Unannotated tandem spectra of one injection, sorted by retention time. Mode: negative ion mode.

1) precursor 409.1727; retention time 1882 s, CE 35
308.201 147
335.183 27
347.265 31
365.285 999
390.263 60
391.343 32

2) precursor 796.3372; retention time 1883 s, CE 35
468.350 44
552.751 20
564.494 23
565.538 35
681.558 33
751.869 55
761.679 29
777.569 363
778.512 999

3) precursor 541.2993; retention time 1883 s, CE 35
412.447 39
497.357 999
523.348 47

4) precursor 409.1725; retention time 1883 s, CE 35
308.232 120
347.288 31
365.208 999
390.326 52
391.294 26

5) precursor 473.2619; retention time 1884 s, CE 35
184.981 156
223.013 232
229.127 280
243.163 88
300.273 178
342.953 29
344.336 204
354.382 26
357.386 33
358.283 32
367.342 48
372.256 834
385.261 65
386.377 39
411.270 701
428.382 128
429.323 999
437.231 29
442.334 129
443.371 79
454.263 107
455.278 528

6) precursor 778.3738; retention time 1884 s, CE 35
585.361 176
586.466 177
628.429 35
629.337 188
630.457 114
647.418 74
648.454 96
660.308 39
673.350 55
674.384 67
690.431 114
691.471 293
692.491 143
704.455 154
705.434 168
717.464 57
734.393 999
735.416 874
748.317 157
749.457 232
760.510 198
761.413 195

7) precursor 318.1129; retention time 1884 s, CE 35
108.932 28
126.984 290
145.007 215
171.973 383
208.100 24
226.204 37
232.118 32
241.088 174
258.098 75
274.196 117
299.244 70
300.201 999

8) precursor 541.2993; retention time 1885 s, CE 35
412.352 33
497.453 999
523.311 37

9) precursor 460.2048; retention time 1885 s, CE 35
241.222 26
281.237 70
330.342 26
415.367 119
416.442 30
442.253 999

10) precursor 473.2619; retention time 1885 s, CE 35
185.129 205
223.056 211
229.053 302
243.181 103
300.213 177
326.242 20
344.364 212
357.287 51
367.253 39
372.282 678
385.270 92
386.303 25
410.224 24
411.354 551
428.457 175
429.319 999
430.486 37
437.364 28
442.299 164
443.410 72
454.314 161
455.353 488

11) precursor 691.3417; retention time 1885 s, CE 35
530.416 20
603.370 181
629.360 40
647.372 999
672.430 60
673.398 108

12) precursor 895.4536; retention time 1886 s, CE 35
313.173 106
325.169 70
343.149 363
344.274 100
533.440 130
534.493 67
550.469 108
551.399 253
552.458 105
680.476 129
681.644 59
719.424 204
720.484 116
731.315 64
732.403 48
847.479 130
848.563 193
865.497 540
866.574 468
877.518 999
878.515 991
879.506 45

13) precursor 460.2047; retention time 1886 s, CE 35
281.165 58
415.372 32
442.215 999

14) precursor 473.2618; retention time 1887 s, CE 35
185.125 131
223.158 224
229.050 277
243.146 145
300.292 231
326.314 22
344.300 223
354.275 39
357.322 66
358.384 37
367.321 31
372.365 766
385.381 99
386.424 45
411.276 731
429.344 999
437.272 46
438.327 26
442.401 147
443.348 85
454.298 138
455.381 455

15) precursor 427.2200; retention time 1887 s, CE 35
128.018 355
201.106 20
243.079 68
280.217 50
296.167 25
298.214 406
365.339 141
383.247 169
397.369 98
409.204 999

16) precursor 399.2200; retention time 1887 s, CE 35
130.020 27
185.021 290
248.125 26
251.260 20
268.321 28
337.294 42
355.309 999
357.295 93
381.186 60
382.382 383

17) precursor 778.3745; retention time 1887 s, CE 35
585.402 219
586.377 135
628.506 36
629.387 165
630.456 111
647.411 109
648.440 72
661.492 31
673.363 50
674.401 41
690.427 97
691.432 246
692.426 128
704.434 138
705.424 120
716.443 46
734.446 999
735.496 829
748.423 193
749.518 166
760.401 164
761.433 235

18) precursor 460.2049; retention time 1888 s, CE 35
281.165 55
415.416 26
442.212 999

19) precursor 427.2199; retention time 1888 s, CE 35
127.950 285
183.118 22
243.141 64
280.200 35
298.261 350
365.272 128
383.353 116
397.402 51
409.219 999

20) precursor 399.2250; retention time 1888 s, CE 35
185.089 277
248.210 28
251.267 22
337.318 39
355.265 999
357.379 60
381.257 41
382.351 302

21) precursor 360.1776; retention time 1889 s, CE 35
166.967 27
185.017 36
298.201 999
316.195 665
342.141 154

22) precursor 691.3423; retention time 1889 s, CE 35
530.378 28
603.474 186
629.459 40
647.385 999
672.335 37
673.393 132

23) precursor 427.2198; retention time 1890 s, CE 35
127.954 311
199.064 20
201.161 25
243.155 64
280.233 35
298.238 341
365.268 142
383.386 134
397.356 40
409.282 999

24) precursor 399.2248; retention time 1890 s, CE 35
185.052 268
248.242 24
337.326 46
355.270 999
357.318 67
381.258 48
382.359 215

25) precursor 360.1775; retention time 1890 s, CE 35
167.074 33
185.106 31
231.146 32
298.163 999
315.281 157
316.283 615
341.724 47
342.331 129

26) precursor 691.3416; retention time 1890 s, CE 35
530.330 31
603.446 204
629.488 36
647.397 999
672.362 47
673.344 120

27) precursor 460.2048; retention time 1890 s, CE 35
281.210 42
442.249 999
443.223 174

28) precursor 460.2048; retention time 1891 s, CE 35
281.177 37
442.277 999
443.259 193

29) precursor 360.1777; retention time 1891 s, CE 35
167.163 41
185.080 34
231.038 38
298.202 999
315.201 173
316.215 664
341.255 21
342.233 171

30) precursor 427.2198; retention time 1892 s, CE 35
127.951 320
129.037 21
243.140 52
280.236 29
298.246 298
299.296 54
365.336 120
366.410 35
383.325 83
384.408 43
397.376 26
409.267 999
410.360 193

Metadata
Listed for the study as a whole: food metagenome, blank sample
Mass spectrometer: LTQ-FT (Thermo Fisher Scientific)
Sample: organism: food metagenome; food: Natto
Study: Untargeted metabolome analysis of foods using LC-MS (1)
